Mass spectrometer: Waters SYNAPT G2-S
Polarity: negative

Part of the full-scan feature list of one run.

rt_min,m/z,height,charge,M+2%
7.89,887.244,4.6e4,1,13
7.89,911.235,1.7e3,1,-
7.89,955.205,1.4e3,-,-
7.89,774.256,7.0e2,1,-
8.04,764.246,5.1e3,1,-
8.09,740.254,8.5e3,1,9
8.09,816.281,2.5e3,1,15
8.09,756.280,6.8e2,-,-
8.14,722.250,2.0e3,-,-
8.19,812.249,1.4e4,1,11
8.19,836.240,1.6e3,1,-
8.19,834.224,7.8e2,1,-
8.19,725.250,5.7e2,-,-
8.27,775.315,6.8e3,1,-
8.27,715.317,4.8e3,1,-
8.27,854.282,3.9e3,1,-
8.27,794.280,1.1e3,1,-
8.32,878.273,1.0e4,1,17
8.32,818.273,3.4e3,1,12
8.32,752.251,1.6e3,-,-
8.32,766.261,1.5e3,1,-
8.37,748.257,6.2e2,1,-
8.42,778.278,3.8e4,1,9
8.42,718.279,1.3e4,1,8
8.42,846.241,7.4e2,-,-
8.47,159.811,7.4e2,-,-
8.47,226.719,4.8e2,-,-
8.52,146.908,2.0e3,-,-
8.52,775.268,4.9e2,-,-
8.57,887.244,4.0e3,1,17
8.57,913.251,1.6e3,-,-
8.57,740.253,9.2e2,-,-
8.63,801.320,5.9e2,-,-
8.68,804.284,2.9e5,1,8
8.68,744.285,1.4e5,1,8
8.68,872.247,3.2e3,1,19
8.68,281.146,2.6e3,1,-
8.68,794.260,1.7e3,1,39
8.68,837.245,1.2e3,-,-
8.68,480.134,1.2e3,-,-
8.68,745.233,6.5e2,-,-
8.68,821.269,5.6e2,-,-
8.68,848.294,5.6e2,-,-
8.68,942.303,5.4e2,-,-
8.68,856.231,5.3e2,-,-
8.68,940.209,5.1e2,-,-
8.68,788.687,5.0e2,-,-
8.68,950.333,4.8e2,-,-
8.75,582.299,2.3e4,1,-
8.75,572.273,8.7e3,1,33
8.75,599.285,6.4e2,-,-
8.81,766.261,1.7e3,1,-
8.86,790.253,1.6e4,1,11
8.86,858.216,8.6e2,-,-
8.86,327.071,6.1e2,-,-
8.91,854.282,6.9e4,1,11
8.91,923.246,7.9e2,-,-
8.91,844.256,5.7e2,-,-
8.96,794.282,2.7e4,1,9
8.96,863.252,1.1e4,1,16
8.96,838.256,9.2e2,1,18
8.96,175.895,4.1e2,-,-
9.06,880.288,1.1e3,-,-
9.11,353.086,5.4e2,-,-
9.16,608.306,1.1e3,-,-
9.16,598.286,4.6e2,1,-
9.29,830.290,2.0e5,1,9
9.29,770.291,8.4e4,1,8
9.29,716.264,8.3e3,1,10
9.29,898.253,2.8e3,1,-
9.29,279.131,1.4e3,-,-
9.29,820.264,1.4e3,1,38
9.29,714.217,1.3e3,-,-
9.29,914.224,4.4e2,-,-
9.34,889.258,9.2e2,-,-
9.39,788.259,2.9e3,1,11
9.54,766.261,3.9e5,1,8
9.54,834.224,9.6e3,1,13
9.54,303.122,3.2e3,-,-
9.54,902.188,2.1e3,1,-
9.54,480.135,2.1e3,-,-
9.54,1063.262,1.5e3,1,37
9.54,581.315,1.3e3,1,-
9.54,851.202,1.3e3,-,-
9.54,896.172,1.3e3,1,-
9.54,850.192,1.2e3,-,-
9.54,824.199,1.1e3,-,-
9.54,775.268,8.8e2,1,-
9.54,964.134,5.5e2,-,-
9.54,970.149,4.4e2,-,-
9.54,826.199,4.4e2,-,-
9.54,962.298,4.3e2,1,-
9.59,515.145,4.3e2,-,-
9.64,584.315,2.0e3,1,-
9.64,792.267,1.5e3,-,-
9.64,574.289,7.8e2,-,-
9.87,202.986,4.3e2,-,-
9.92,742.270,8.5e4,1,7
9.92,810.232,3.7e3,1,11
9.92,878.197,4.7e2,-,-
9.97,796.298,9.9e3,1,12
9.97,880.288,1.1e3,1,21
9.97,818.294,7.5e2,1,48
9.97,750.272,6.4e2,-,-
10.02,856.298,2.7e4,1,13
10.02,924.260,6.5e2,1,-
10.35,180.812,1.1e3,-,-
10.50,178.815,2.3e3,-,-
10.61,792.267,1.8e3,1,-
10.68,768.276,5.6e3,1,11
10.73,750.271,1.5e3,1,-
10.73,57.954,6.3e2,-,-
10.73,126.859,4.3e2,-,-
10.84,882.304,7.8e2,1,-
10.89,856.298,9.2e2,1,-
10.94,829.343,9.4e2,1,-
10.99,803.337,1.9e3,1,15
10.99,743.337,6.9e2,1,-
11.04,806.300,1.4e3,1,-
11.17,327.072,5.7e2,-,-
11.17,230.014,4.1e2,-,-
11.27,640.393,5.9e2,1,-
11.37,855.350,5.2e3,1,13
11.37,795.351,2.1e3,1,14
11.42,832.305,2.2e4,1,13
11.42,772.306,6.3e3,1,12
11.42,829.343,1.0e3,1,-
11.42,769.345,5.5e2,-,-
11.42,900.268,4.4e2,1,-
11.52,941.309,5.2e2,-,-
11.57,610.321,3.8e3,1,11
11.57,768.275,9.9e2,1,-
11.57,794.283,8.7e2,1,-
11.65,600.295,1.7e3,1,45
11.65,168.927,1.5e3,-,-
11.80,247.719,6.4e2,-,-
11.85,858.311,9.5e2,1,-
12.00,249.717,4.3e2,-,-
12.18,744.284,3.1e3,1,15
12.23,261.979,4.6e2,-,-
12.28,805.117,4.7e2,-,-
12.61,610.338,5.9e2,-,-
12.82,612.336,4.8e2,-,-
13.35,407.040,9.8e2,1,-
13.35,393.029,9.0e2,-,-
13.40,341.075,1.1e3,-,-
13.45,321.094,1.3e3,-,-
13.45,473.111,9.7e2,-,-
13.45,353.085,8.3e2,1,-
13.50,381.106,7.6e2,-,-
13.50,1063.266,7.4e2,-,-
13.50,395.117,4.4e2,-,-
13.58,501.132,1.0e4,1,5
13.58,265.052,8.4e3,-,-
13.58,174.892,6.3e3,-,-
13.58,465.135,1.9e3,1,-
13.58,515.142,1.5e3,1,-
13.58,601.312,9.2e2,-,-
13.58,307.083,7.2e2,-,-
13.58,206.994,6.2e2,-,-
13.58,457.151,6.2e2,1,-
13.58,367.097,5.6e2,-,-
13.58,463.141,5.4e2,-,-
13.58,295.080,4.5e2,-,-
13.63,857.366,2.1e4,1,-
13.63,831.359,6.0e3,1,-
13.63,235.015,3.0e3,-,-
13.63,221.004,1.2e3,-,-
13.63,299.150,1.1e3,1,-
13.63,491.164,1.1e3,1,-
13.63,491.179,8.8e2,-,-
13.63,788.687,7.9e2,-,-
13.63,335.102,7.9e2,1,-
13.63,505.152,7.6e2,1,-
13.63,519.183,7.3e2,1,-
13.63,941.298,7.2e2,-,-
13.63,477.152,6.9e2,-,-
13.63,505.171,6.4e2,-,-
13.63,683.175,5.5e2,-,-
13.63,202.986,4.8e2,-,-
13.63,381.093,4.7e2,-,-
13.63,249.026,4.5e2,-,-
13.63,367.152,4.2e2,-,-
13.68,255.140,1.7e3,1,-
13.68,639.216,1.1e3,-,-
13.68,658.161,8.1e2,1,34
13.68,383.214,7.6e2,-,-
13.68,253.125,5.7e2,-,-
13.68,821.332,5.3e2,-,-
13.68,279.131,5.1e2,-,-
13.68,292.841,4.7e2,-,-
13.68,395.173,4.6e2,-,-
13.68,474.114,4.4e2,-,-
13.68,411.198,4.3e2,-,-
13.73,283.162,3.2e3,1,-
13.73,355.029,2.5e3,1,-
13.73,281.146,1.5e3,1,-
13.73,381.035,8.0e2,-,-
13.73,627.228,7.5e2,-,-
13.73,533.192,6.5e2,-,-
13.73,1064.265,6.5e2,1,-
13.73,369.167,6.1e2,-,-
13.73,395.246,5.6e2,-,-
13.73,613.173,4.8e2,1,-
13.73,421.073,4.7e2,-,-
13.73,315.139,4.5e2,-,-
13.73,749.261,4.4e2,-,-
13.78,383.050,3.7e3,1,12
13.78,695.294,2.1e3,-,-
13.78,337.082,7.9e2,1,-
13.78,730.174,5.5e2,1,-
13.78,439.220,5.4e2,-,-
13.78,485.172,5.1e2,-,-
13.78,684.180,4.2e2,-,-
13.83,638.342,5.1e3,-,-
13.83,709.304,1.6e3,-,-
13.83,724.319,7.7e2,-,-
13.83,425.209,6.0e2,-,-
13.83,598.288,5.7e2,1,-
13.83,397.188,5.6e2,-,-
13.83,411.235,5.5e2,-,-
13.83,639.249,4.9e2,-,-
13.83,269.078,4.9e2,-,-
13.83,693.282,4.4e2,-,-
13.88,726.362,1.6e3,1,-
13.88,266.054,1.2e3,-,-
13.88,860.377,7.0e2,-,-
13.88,716.335,6.1e2,1,-
13.88,794.324,5.9e2,1,-
13.88,692.288,5.3e2,-,-
13.88,517.202,4.5e2,-,-
13.93,690.353,1.2e4,-,-
13.93,664.348,4.7e3,-,-
13.93,654.326,1.5e3,-,-
13.93,279.061,7.1e2,-,-
13.93,772.205,7.0e2,1,-
13.93,479.200,6.1e2,-,-
13.93,481.251,5.7e2,-,-
13.93,453.231,4.7e2,-,-
13.93,668.277,4.4e2,-,-
13.93,397.225,4.4e2,-,-
13.98,737.325,2.0e3,1,-
13.98,467.241,5.0e2,-,-
13.98,379.019,4.9e2,-,-
13.98,763.331,4.8e2,1,-
13.98,267.060,4.2e2,-,-
14.06,789.330,6.5e2,-,-
14.11,637.358,5.8e3,1,13
14.11,627.331,1.3e3,-,-
14.11,341.080,5.6e2,-,-
14.11,629.329,4.8e2,-,-
14.11,640.219,4.7e2,-,-
14.16,653.262,6.6e2,-,-
14.16,808.328,4.7e2,-,-
14.21,723.316,1.5e3,-,-
14.21,581.316,1.2e3,-,-
14.21,708.358,1.2e3,-,-
14.21,740.374,1.2e3,1,-
14.21,730.347,5.2e2,-,-
14.21,737.288,4.2e2,-,-
14.26,714.364,9.4e2,-,-
14.26,782.328,4.7e2,-,-
14.31,859.380,3.1e3,-,-
14.31,799.378,1.5e3,-,-
14.31,610.339,1.3e3,-,-
14.31,667.273,9.9e2,-,-
14.31,599.310,6.7e2,1,-
14.31,367.225,5.6e2,-,-
14.36,640.393,1.3e3,1,-
14.36,681.284,1.2e3,1,-
14.36,710.307,8.5e2,-,-
14.36,582.316,5.9e2,-,-
14.36,808.332,5.3e2,-,-
14.41,751.336,8.0e2,1,-
14.41,611.090,5.5e2,-,-
14.41,654.365,5.0e2,-,-
14.47,692.368,2.6e4,1,10
14.47,682.343,6.7e3,1,-
14.47,666.362,4.2e3,1,-
14.47,754.382,2.8e3,1,-
14.47,744.358,1.3e3,1,35
14.47,656.339,1.1e3,-,-
14.47,696.297,1.0e3,-,-
14.47,691.286,7.6e2,-,-
14.47,698.375,7.4e2,1,-
14.47,822.344,7.2e2,-,-
14.47,760.339,5.5e2,-,-
14.47,686.341,5.0e2,-,-
14.47,761.333,5.0e2,-,-
14.54,728.374,2.3e3,1,-
14.54,765.344,1.4e3,1,-
14.54,796.337,6.6e2,-,-
14.59,609.337,3.2e3,-,-
14.59,696.361,7.7e2,1,-
14.59,718.350,6.6e2,1,-
14.59,705.288,6.1e2,1,-
14.64,694.384,1.5e3,1,-
14.70,668.378,1.5e3,1,-
14.70,477.294,5.3e2,-,-
14.75,680.373,2.0e3,1,-
14.75,712.386,2.0e3,1,18
14.75,768.392,1.5e3,1,-
14.75,763.299,1.5e3,-,-
14.75,758.366,6.5e2,1,56
14.75,670.349,5.9e2,-,-
14.75,765.294,4.4e2,-,-
14.80,710.373,2.4e3,1,-
14.80,742.386,1.7e3,1,-
14.80,700.350,9.5e2,1,77
14.80,732.360,5.9e2,-,-
14.80,810.351,5.5e2,-,-
14.80,664.383,4.6e2,-,-
14.85,731.260,8.0e3,1,14
14.85,166.038,7.8e2,-,-
14.85,766.346,5.9e2,-,-
14.95,682.386,1.1e3,1,-
15.03,694.384,5.3e3,1,-
15.03,684.360,1.5e3,1,-
15.03,782.403,1.3e3,-,-
15.03,726.396,1.2e3,-,-
15.03,824.361,8.1e2,-,-
15.03,772.380,6.0e2,-,-
15.03,715.365,4.9e2,-,-
15.03,773.382,4.8e2,-,-
15.03,716.368,4.3e2,-,-
15.08,756.396,3.0e3,1,-
15.08,724.383,1.4e3,1,-
15.08,746.371,1.0e3,1,-
15.08,777.321,7.5e2,1,-
15.13,361.034,4.9e2,-,-
15.18,696.397,2.0e3,1,-
15.18,796.414,6.8e2,1,-
15.18,779.355,4.7e2,-,-
15.23,188.940,1.2e3,-,-
15.23,730.380,8.0e2,1,-
15.23,758.393,4.5e2,-,-
15.28,738.393,2.4e3,1,-
15.28,740.407,2.3e3,1,-
15.28,770.407,1.4e3,1,-
15.28,708.394,1.2e3,1,-
15.28,764.302,9.3e2,1,-
15.28,692.404,5.5e2,-,-
15.28,760.382,5.4e2,1,61
15.28,780.358,4.5e2,-,-
15.33,793.367,6.3e2,1,-
15.38,242.855,9.3e2,-,-
15.43,710.408,1.3e3,1,-
15.43,810.428,4.9e2,-,-
15.43,810.417,4.7e2,-,-
15.51,754.417,1.6e3,-,-
15.51,752.403,1.1e3,-,-
15.56,837.175,4.2e3,1,20
15.56,784.417,1.9e3,1,18
15.56,722.404,1.3e3,1,-
15.56,1063.262,1.1e3,1,-
15.56,353.072,8.1e2,-,-
15.56,852.381,7.0e2,1,-
15.56,775.397,4.7e2,1,-
15.56,340.985,4.2e2,-,-
15.61,724.419,2.4e3,1,-
15.61,794.436,1.2e3,1,-
15.61,807.377,1.1e3,1,-
15.61,807.331,1.0e3,-,-
15.61,714.390,5.1e2,-,-
15.61,325.048,5.0e2,-,-
15.61,836.430,4.8e2,1,-
15.66,768.429,3.0e3,1,16
15.66,758.403,8.2e2,1,-
15.66,701.389,8.0e2,1,-
15.66,759.343,5.6e2,-,-
15.66,241.057,5.4e2,-,-
15.71,766.414,1.3e3,1,-
15.71,798.427,1.2e3,1,-
15.71,753.404,1.2e3,-,-
15.71,727.397,5.9e2,-,-
15.71,736.415,5.2e2,-,-
15.71,737.417,4.3e2,-,-
15.76,821.389,9.8e2,1,-
15.76,728.400,4.6e2,-,-
15.81,849.409,4.3e2,1,-
15.81,150.985,4.2e2,-,-
15.86,812.438,1.9e3,1,-
15.86,782.439,1.3e3,-,-
15.86,738.428,1.1e3,1,-
15.86,715.400,7.1e2,-,-
15.86,780.422,6.9e2,-,-
15.86,222.947,6.8e2,-,-
15.86,808.446,5.4e2,1,-
15.91,750.424,1.3e3,1,-
15.91,835.400,5.8e2,1,-
15.91,955.309,4.2e2,-,-
15.99,822.456,6.3e2,1,-
15.99,295.071,4.3e2,-,-
16.04,796.450,2.4e3,1,-
16.04,752.440,1.8e3,1,-
16.04,835.312,5.6e2,-,-
16.04,194.995,5.5e2,-,-
16.04,786.422,4.9e2,-,-
16.04,865.276,4.4e2,1,-
16.09,805.331,3.3e3,1,-
